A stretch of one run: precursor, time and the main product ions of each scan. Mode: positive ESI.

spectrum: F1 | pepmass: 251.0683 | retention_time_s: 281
M/Z|Abund
126.875|2
131.082|2
137.087|6
151.075|2
159.115|2
173.015|2
186.005|1
191.105|6
191.157|4
192.103|3
193.049|2
195.068|3
200.197|1
205.081|5
211.047|4
218.972|3
224.041|3
235.067|3
251.070|100

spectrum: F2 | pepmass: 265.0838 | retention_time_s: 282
M/Z|Abund
83.085|14
95.086|10
118.120|16
121.103|14
127.038|14
145.025|11
159.038|30
177.052|24
177.160|14
179.019|15
182.050|12
183.079|20
185.054|10
195.067|10
203.071|10
206.046|15
208.027|14
217.096|5
225.040|11
241.081|6
245.027|19
263.111|8
263.147|22
265.081|100

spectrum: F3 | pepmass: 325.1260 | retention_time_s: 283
M/Z|Abund
123.078|2
128.968|2
131.047|3
157.067|2
169.100|2
203.031|4
211.071|5
231.061|3
239.035|2
239.069|17
241.050|6
243.063|4
243.100|2
245.088|2
251.095|4
253.085|4
255.066|6
259.098|6
271.097|11
272.105|2
285.113|6
286.120|2
293.081|3
297.109|7
298.115|2
323.148|3
323.177|4
325.127|100

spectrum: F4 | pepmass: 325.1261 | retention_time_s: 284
M/Z|Abund
155.091|5
157.063|2
183.080|3
189.048|2
200.076|3
213.053|4
216.206|3
229.048|5
231.064|3
239.071|15
240.070|3
241.052|11
242.105|2
243.108|2
251.088|7
253.085|3
253.124|4
255.061|7
259.101|5
271.096|11
282.086|5
285.112|8
290.077|5
291.091|3
297.115|9
298.117|4
323.152|11
325.127|100

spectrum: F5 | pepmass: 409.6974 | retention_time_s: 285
M/Z|Abund
76.074|1
130.064|17
170.059|2
195.237|2
211.079|2
218.074|2
224.034|2
254.135|2
268.099|2
299.104|2
306.959|2
311.098|1
329.668|2
338.655|3
345.160|3
346.179|2
360.181|5
360.682|3
365.175|2
367.185|2
369.125|2
374.172|4
378.124|2
379.128|2
387.134|4
402.702|2
407.199|2
409.697|100

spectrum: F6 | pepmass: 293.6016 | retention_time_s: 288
M/Z|Abund
151.109|10
156.092|11
160.991|10
161.060|10
189.050|10
189.074|9
199.037|10
205.099|12
207.120|10
211.148|9
215.086|14
219.076|10
221.088|13
235.134|12
236.085|10
239.069|14
251.073|100
252.019|13
252.071|52
268.080|12
269.038|10
269.079|38
270.080|9
271.099|10
273.090|39
277.209|9
282.094|95
291.099|10

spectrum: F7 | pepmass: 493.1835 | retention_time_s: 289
M/Z|Abund
95.010|2
162.070|3
177.059|2
209.083|2
230.092|2
245.117|2
249.082|2
250.143|2
250.179|3
251.067|4
257.083|3
261.078|2
265.085|30
267.104|11
269.080|4
283.205|2
285.107|3
294.121|2
305.086|2
309.208|2
326.065|2
377.122|2
439.149|2
449.199|2
474.212|2
477.157|2
491.293|3
493.186|100

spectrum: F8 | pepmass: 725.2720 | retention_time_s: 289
M/Z|Abund
127.048|14
161.059|20
229.081|18
243.102|14
245.120|17
251.068|100
252.070|42
257.151|20
259.098|68
269.079|19
270.085|19
351.211|15
355.152|76
356.155|16
395.106|19
396.119|26
397.141|17
465.164|21
471.194|21
477.692|32
478.183|16
490.684|19
493.182|39
494.185|23
495.189|27
499.175|22
499.677|24
501.185|55

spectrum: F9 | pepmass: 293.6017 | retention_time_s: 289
M/Z|Abund
90.960|4
95.013|5
96.995|4
118.081|7
129.060|4
133.101|9
136.048|6
141.069|4
158.042|4
163.078|10
189.075|4
191.040|4
193.991|4
198.113|5
199.114|6
215.071|6
234.837|5
243.027|6
251.070|100
252.075|35
253.086|5
257.034|4
269.075|25
270.088|5
273.086|8
273.275|5
275.066|6
292.097|5

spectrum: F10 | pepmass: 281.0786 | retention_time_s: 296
M/Z|Abund
103.053|7
121.038|3
121.102|7
144.079|6
146.959|6
147.000|10
152.051|6
157.017|8
161.093|7
163.151|8
175.064|7
197.984|5
199.037|7
214.062|7
216.021|7
222.101|7
237.051|5
239.004|5
247.084|10
249.021|8
253.088|10
263.148|6
273.070|8
279.111|9
281.081|100

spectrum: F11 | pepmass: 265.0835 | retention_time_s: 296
M/Z|Abund
123.079|8
146.032|13
147.112|7
159.032|8
159.192|9
161.131|5
168.996|4
175.045|10
177.052|13
189.094|8
199.044|10
200.979|13
205.076|6
207.033|9
210.074|7
214.057|5
218.073|7
229.092|12
234.126|6
242.071|8
242.092|8
265.087|100

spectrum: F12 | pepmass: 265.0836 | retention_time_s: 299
M/Z|Abund
149.023|21
161.038|27
166.068|17
178.011|17
179.046|23
182.178|23
185.058|24
196.012|21
203.035|19
207.135|25
211.072|29
211.099|17
218.057|24
222.091|19
226.039|31
227.042|17
228.903|25
229.088|52
235.044|91
235.995|18
246.053|19
247.088|17
249.059|41
253.071|21
254.075|20
262.100|21
263.076|99
265.087|100

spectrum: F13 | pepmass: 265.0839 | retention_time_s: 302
M/Z|Abund
125.036|9
135.117|5
161.135|8
172.113|3
177.007|7
177.061|18
178.056|12
193.013|6
200.060|9
201.047|7
202.119|10
207.081|9
208.994|3
210.071|7
222.072|5
229.077|6
242.086|8
247.096|7
247.221|6
249.078|9
249.184|10
254.062|4
263.137|7
265.081|100

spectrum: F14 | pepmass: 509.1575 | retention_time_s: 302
M/Z|Abund
140.070|2
162.135|2
166.050|2
174.034|2
209.097|2
211.063|2
251.068|56
252.068|3
260.099|3
265.083|15
266.160|2
267.106|5
269.077|7
272.076|5
281.080|100
282.078|10
283.090|3
295.092|2
299.045|3
299.089|17
333.095|2
340.132|2
393.114|2
457.232|2
470.167|2
471.143|2
488.305|3
507.315|2

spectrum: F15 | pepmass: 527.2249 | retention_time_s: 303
M/Z|Abund
119.087|21
150.097|12
155.104|13
175.031|11
175.058|13
204.068|14
213.036|12
229.081|18
265.087|29
266.089|37
267.031|12
267.099|56
271.124|12
280.142|11
281.078|100
282.073|13
283.095|11
284.084|11
289.056|14
299.084|12
309.122|11
333.165|12
361.067|11
379.082|16
406.121|13
414.139|30
490.122|12
527.231|79

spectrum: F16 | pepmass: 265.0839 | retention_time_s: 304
M/Z|Abund
116.071|7
122.066|7
134.058|9
143.069|6
145.025|7
149.137|8
159.032|5
160.030|6
177.005|6
177.130|5
180.067|8
184.083|7
187.077|6
200.063|7
201.068|11
203.037|6
205.083|7
213.050|7
217.035|6
218.069|9
219.079|9
225.040|6
229.084|9
231.085|7
246.041|7
248.096|5
254.055|7
265.085|100

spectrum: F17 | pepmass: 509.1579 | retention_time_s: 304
M/Z|Abund
149.024|2
173.105|2
177.057|2
190.155|2
229.049|3
230.046|2
239.112|3
249.056|2
251.069|65
252.076|9
265.083|19
267.100|5
267.156|2
267.197|3
269.078|11
281.078|100
282.079|7
283.094|5
290.081|2
299.088|24
299.186|2
300.094|2
322.112|3
361.411|2
371.105|3
371.227|3
379.179|3
393.683|2

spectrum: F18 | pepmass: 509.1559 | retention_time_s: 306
M/Z|Abund
175.118|2
205.128|2
207.106|2
249.137|2
251.067|64
252.070|12
255.085|2
265.086|17
266.093|4
267.100|2
268.095|2
269.077|7
270.083|3
273.070|3
280.995|3
281.078|100
282.082|17
283.081|4
287.141|2
299.046|3
299.090|26
300.088|7
305.098|2
341.033|2
355.226|2
387.114|2
401.124|2
455.674|2

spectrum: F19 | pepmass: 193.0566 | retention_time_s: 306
M/Z|Abund
83.072|28
107.047|20
107.962|14
109.100|7
124.035|16
126.044|22
129.029|21
135.042|32
135.108|14
143.025|17
146.995|18
152.032|100
155.088|19
157.064|18
161.016|21
165.017|18
167.046|32
170.041|95
170.957|15
176.023|21
179.046|20
180.047|18
184.078|6
185.062|11
190.034|20
193.054|56

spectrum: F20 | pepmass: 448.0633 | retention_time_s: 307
M/Z|Abund
88.076|3
114.092|1
160.022|3
161.028|1
163.073|2
165.977|4
166.981|2
167.991|1
190.059|1
194.009|100
195.011|9
196.005|2
206.009|1
253.041|1
281.078|33
282.078|6
283.079|2
305.104|1
331.049|1
336.118|1
338.139|1
431.090|1
448.063|28

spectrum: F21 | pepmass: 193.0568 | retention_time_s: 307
M/Z|Abund
105.068|15
106.009|25
108.956|10
133.099|14
135.045|53
139.001|15
139.032|17
141.971|24
142.072|19
150.041|13
150.087|18
152.029|28
152.063|12
153.101|14
155.088|15
160.109|12
161.036|70
162.045|17
165.058|20
170.042|100
177.091|11
178.058|14
179.046|64
182.109|17
183.080|21
185.060|12
186.181|21
188.047|15

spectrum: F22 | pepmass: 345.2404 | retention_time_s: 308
M/Z|Abund
81.031|64
99.081|28
125.059|76
128.059|20
133.103|17
135.118|25
163.043|24
190.015|17
193.051|65
197.053|22
201.019|19
203.059|17
210.042|18
222.061|20
229.108|19
243.171|100
256.909|22
261.180|17
285.048|28
287.068|31
288.059|18
302.094|38
315.051|27
327.163|18
330.078|44
338.866|23
341.130|22
345.243|66

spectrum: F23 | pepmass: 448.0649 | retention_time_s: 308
M/Z|Abund
129.099|6
136.021|7
140.027|5
153.054|6
163.055|4
165.975|7
175.037|4
194.009|100
195.009|16
201.153|4
205.969|4
207.068|4
212.990|4
213.057|4
222.062|5
229.086|10
281.078|23
282.075|5
284.942|5
299.029|4
323.146|4
330.113|5
366.217|5
379.219|6
382.967|7
446.162|5
446.291|4
448.067|5

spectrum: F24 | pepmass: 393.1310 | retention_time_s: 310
M/Z|Abund
141.070|4
153.068|5
173.056|5
192.112|7
203.029|7
213.054|7
219.053|10
229.091|13
231.030|5
267.037|5
303.024|6
305.061|5
318.036|11
319.040|6
329.072|9
333.060|32
334.062|5
343.041|9
344.047|8
349.062|5
358.066|9
361.057|39
362.063|12
376.083|7
379.119|5
391.103|100
391.249|5
393.130|92

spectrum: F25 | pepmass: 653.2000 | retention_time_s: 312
M/Z|Abund
395.074|26
396.078|4
397.088|1
410.099|9
411.101|2
425.121|100
426.126|25
427.127|4
443.138|1
536.151|1

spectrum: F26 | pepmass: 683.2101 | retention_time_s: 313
M/Z|Abund
395.074|20
396.077|5
403.138|1
410.099|7
411.105|2
425.121|100
426.125|24
427.128|4
443.131|2

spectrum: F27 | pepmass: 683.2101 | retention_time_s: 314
M/Z|Abund
395.073|30
396.078|6
401.076|1
410.096|11
411.103|3
425.122|100
426.125|25
427.128|4
551.155|2

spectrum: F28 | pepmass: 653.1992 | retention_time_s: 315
M/Z|Abund
395.074|18
396.077|3
397.088|2
410.096|8
411.099|3
425.121|100
426.125|25
427.129|3
431.121|2
440.127|1
443.134|2
536.153|3
536.659|1

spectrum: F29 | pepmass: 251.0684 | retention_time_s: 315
M/Z|Abund
107.055|9
118.066|5
136.110|6
137.104|5
153.052|4
157.065|6
169.986|4
175.037|6
195.065|4
200.995|6
220.010|5
223.136|6
227.237|2
233.040|5
234.959|6
242.040|12
249.112|4
251.069|100

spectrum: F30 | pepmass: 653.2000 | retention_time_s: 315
M/Z|Abund
349.065|1
355.146|1
380.055|1
386.122|1
395.074|33
396.078|5
397.079|1
410.096|13
411.093|2
425.031|1
425.121|100
426.125|25
427.124|2

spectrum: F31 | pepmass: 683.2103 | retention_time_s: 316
M/Z|Abund
123.043|1
145.030|2
147.042|2
177.057|2
187.076|1
199.985|1
237.126|2
261.095|2
271.045|2
281.137|1
335.050|2
346.085|1
355.152|7
356.152|2
369.162|2
395.073|30
396.082|5
397.035|2
397.082|2
401.065|1
404.137|2
410.097|8
411.101|3
425.049|2
425.121|100
426.086|3
426.126|31
443.135|2

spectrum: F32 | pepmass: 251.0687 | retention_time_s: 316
M/Z|Abund
111.046|6
113.059|5
114.061|5
124.993|4
153.088|5
189.055|4
195.065|12
201.119|3
215.114|4
222.057|5
229.051|4
243.067|3
251.072|100

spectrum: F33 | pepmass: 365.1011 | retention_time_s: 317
M/Z|Abund
81.067|2
96.032|2
135.114|2
139.005|2
141.092|3
153.126|5
175.076|2
189.128|2
193.048|8
194.054|3
196.043|2
198.148|2
215.032|19
223.032|2
229.112|4
229.150|2
249.119|2
264.103|2
295.011|2
319.014|3
335.054|9
336.061|5
341.071|2
345.065|3
345.152|2
350.078|6
363.173|2
365.102|100

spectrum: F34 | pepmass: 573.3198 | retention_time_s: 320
M/Z|Abund
81.030|11
125.057|13
183.102|5
189.126|6
195.182|6
203.178|6
243.172|45
245.078|6
246.075|6
252.066|5
259.101|6
259.167|5
272.073|5
301.214|7
323.095|7
327.159|6
345.242|100
346.244|13
349.141|47
349.183|7
352.064|7
355.147|9
405.110|6
413.105|6
463.090|8
474.189|6
493.046|6
557.716|9

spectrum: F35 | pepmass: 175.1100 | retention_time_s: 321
M/Z|Abund
93.070|20
105.942|10
107.085|11
113.964|10
115.031|12
120.012|4
121.029|10
130.044|9
133.099|10
134.930|11
142.075|7
143.053|12
146.976|10
150.017|19
151.013|7
152.030|36
155.084|6
155.970|10
161.035|47
165.054|12
170.040|100
173.051|18

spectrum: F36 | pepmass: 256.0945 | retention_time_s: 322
M/Z|Abund
83.084|9
121.029|7
129.068|6
139.068|6
159.080|8
174.030|6
175.035|7
177.054|10
184.054|7
187.076|10
189.053|23
201.054|27
202.025|9
202.071|9
203.068|9
205.048|44
213.054|19
216.040|11
217.050|37
217.088|15
226.065|6
227.070|64
229.049|100
237.187|14
241.088|15
243.069|21
244.077|20
256.096|36

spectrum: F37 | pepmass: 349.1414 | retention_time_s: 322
M/Z|Abund
90.975|4
95.086|6
100.988|4
116.066|5
121.028|12
135.116|10
153.129|8
163.038|24
163.153|4
167.058|4
193.120|5
195.097|4
200.041|5
203.994|7
213.148|5
225.052|4
240.017|4
255.148|5
258.033|4
263.304|4
295.152|5
307.097|5
312.048|6
330.095|4
334.205|8
347.055|5
347.097|5
349.143|100

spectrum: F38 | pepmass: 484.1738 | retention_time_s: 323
M/Z|Abund
121.030|27
189.050|7
222.011|12
227.067|9
229.085|44
230.055|7
240.023|8
243.099|13
245.060|7
251.068|81
252.075|26
253.076|7
256.094|100
257.095|16
259.097|98
260.099|14
267.040|11
269.078|12
269.141|7
274.108|8
282.091|7
299.070|7
308.071|14
355.155|9
370.106|8
378.110|8
379.120|9
409.192|7

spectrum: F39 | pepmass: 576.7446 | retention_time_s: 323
M/Z|Abund
81.032|17
121.023|5
125.057|30
130.069|10
165.056|5
229.091|8
239.980|5
243.169|27
244.174|17
251.068|7
265.085|7
321.103|5
321.153|11
329.142|5
345.240|73
346.243|35
349.142|100
350.143|10
353.141|5
405.127|6
417.092|6
462.734|6
514.229|6
531.221|5
539.235|9
540.230|5
557.239|7
576.746|43

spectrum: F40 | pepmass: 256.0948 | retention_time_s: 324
M/Z|Abund
135.115|5
145.065|5
162.034|5
171.080|8
177.054|7
183.041|5
187.040|13
189.053|13
199.073|8
201.055|33
202.026|9
202.084|6
205.049|14
213.053|10
215.077|5
216.034|6
217.052|10
217.082|10
226.057|6
227.070|44
229.014|7
229.050|100
229.082|5
230.056|7
231.065|8
243.064|17
244.073|19
256.098|7

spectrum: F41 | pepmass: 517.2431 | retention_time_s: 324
M/Z|Abund
98.914|9
131.001|8
136.048|9
161.067|9
164.122|9
189.054|26
197.078|12
205.051|13
206.957|10
207.060|9
221.982|9
230.078|8
240.200|9
243.101|24
251.052|9
257.146|8
259.096|100
260.098|17
292.148|8
309.083|9
319.172|9
348.033|9
349.149|10
380.113|9
386.110|18
415.157|11
515.234|13
517.250|11

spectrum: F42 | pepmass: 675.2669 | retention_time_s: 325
M/Z|Abund
355.149|11
468.183|9
469.184|11
470.195|6
496.180|9
497.182|16
498.191|8
499.189|6
514.175|9
515.193|8
524.171|7
525.179|9
526.174|8
528.194|7
529.218|6
530.209|6
556.191|8
557.195|13
558.209|6
569.203|7
598.203|7
629.222|100
630.233|29
631.231|19
632.250|7
647.238|23
648.248|10
675.262|34

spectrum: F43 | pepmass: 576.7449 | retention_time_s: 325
M/Z|Abund
81.032|6
125.057|25
130.062|5
183.095|4
228.106|4
243.171|19
251.072|8
261.178|4
279.126|4
285.042|5
312.175|5
345.238|46
346.241|32
347.242|7
349.142|100
350.145|25
353.269|4
356.156|5
413.117|5
463.168|4
473.140|4
476.134|5
485.199|4
509.213|5
528.225|6
541.150|5
574.205|4
576.746|63

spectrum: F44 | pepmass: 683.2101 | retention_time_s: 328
M/Z|Abund
355.150|3
425.085|26
426.090|4
427.093|1
440.109|13
441.113|3
455.132|100
456.134|26
457.140|4
473.146|1

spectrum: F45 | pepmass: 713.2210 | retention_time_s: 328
M/Z|Abund
367.042|1
382.073|1
397.089|2
425.087|20
426.086|4
427.092|1
440.109|7
441.113|3
442.123|1
455.133|100
456.136|30
457.140|4
458.139|1
473.141|2
496.157|2

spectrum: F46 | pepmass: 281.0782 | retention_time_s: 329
M/Z|Abund
81.066|14
83.048|15
150.092|4
151.115|11
171.118|11
173.041|9
182.072|12
185.062|6
186.060|10
195.015|11
201.110|12
213.051|10
216.998|6
227.063|6
229.086|28
229.117|8
232.051|13
245.226|7
245.976|8
249.096|11
256.098|8
258.058|14
263.076|10
267.040|10
272.789|12
281.076|100

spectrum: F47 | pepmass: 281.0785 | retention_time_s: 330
M/Z|Abund
91.052|2
96.054|4
97.030|5
110.103|4
124.126|3
161.040|5
181.067|3
195.024|6
199.073|3
220.113|6
228.085|3
229.087|2
230.082|4
234.134|4
237.037|4
247.080|5
255.033|3
257.128|5
258.021|3
259.079|5
263.162|3
263.235|4
269.111|4
272.080|5
277.128|5
279.183|2
281.081|100

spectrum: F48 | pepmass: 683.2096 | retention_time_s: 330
M/Z|Abund
86.097|3
91.057|2
135.125|2
143.092|3
146.056|3
185.021|4
189.059|2
220.203|6
238.021|2
275.128|3
280.170|3
282.110|2
323.149|4
355.154|32
356.150|3
413.652|3
425.084|22
426.075|3
427.099|3
440.107|14
441.118|4
455.132|100
456.137|27
457.137|3
466.087|2
473.137|3
592.656|2
641.224|3

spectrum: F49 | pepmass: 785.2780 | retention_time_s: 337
M/Z|Abund
176.117|1
214.024|5
215.032|24
216.035|3
233.042|2
367.152|100
368.156|23
369.157|3
411.070|3
419.136|1
426.090|1
441.116|14
442.119|3

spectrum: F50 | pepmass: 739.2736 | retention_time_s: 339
M/Z|Abund
214.025|1
215.032|7
323.147|13
324.152|2
365.063|20
366.066|4
367.153|40
368.156|10
369.159|1
380.087|10
381.090|2
395.111|100
396.115|21
397.117|4

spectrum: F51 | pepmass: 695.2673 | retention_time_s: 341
M/Z|Abund
214.030|3
215.027|2
279.122|2
317.043|1
323.077|2
323.103|2
323.146|100
324.150|17
325.156|3
355.151|18
365.065|18
366.065|4
367.149|8
368.158|2
369.159|2
371.038|2
380.085|5
395.110|56
396.112|10
411.067|2
419.128|2
437.192|4
441.112|12
441.176|2
442.115|2
442.174|2
476.165|2
481.137|2

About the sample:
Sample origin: Citrus sinensis
MS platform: maXis 4G
Preparation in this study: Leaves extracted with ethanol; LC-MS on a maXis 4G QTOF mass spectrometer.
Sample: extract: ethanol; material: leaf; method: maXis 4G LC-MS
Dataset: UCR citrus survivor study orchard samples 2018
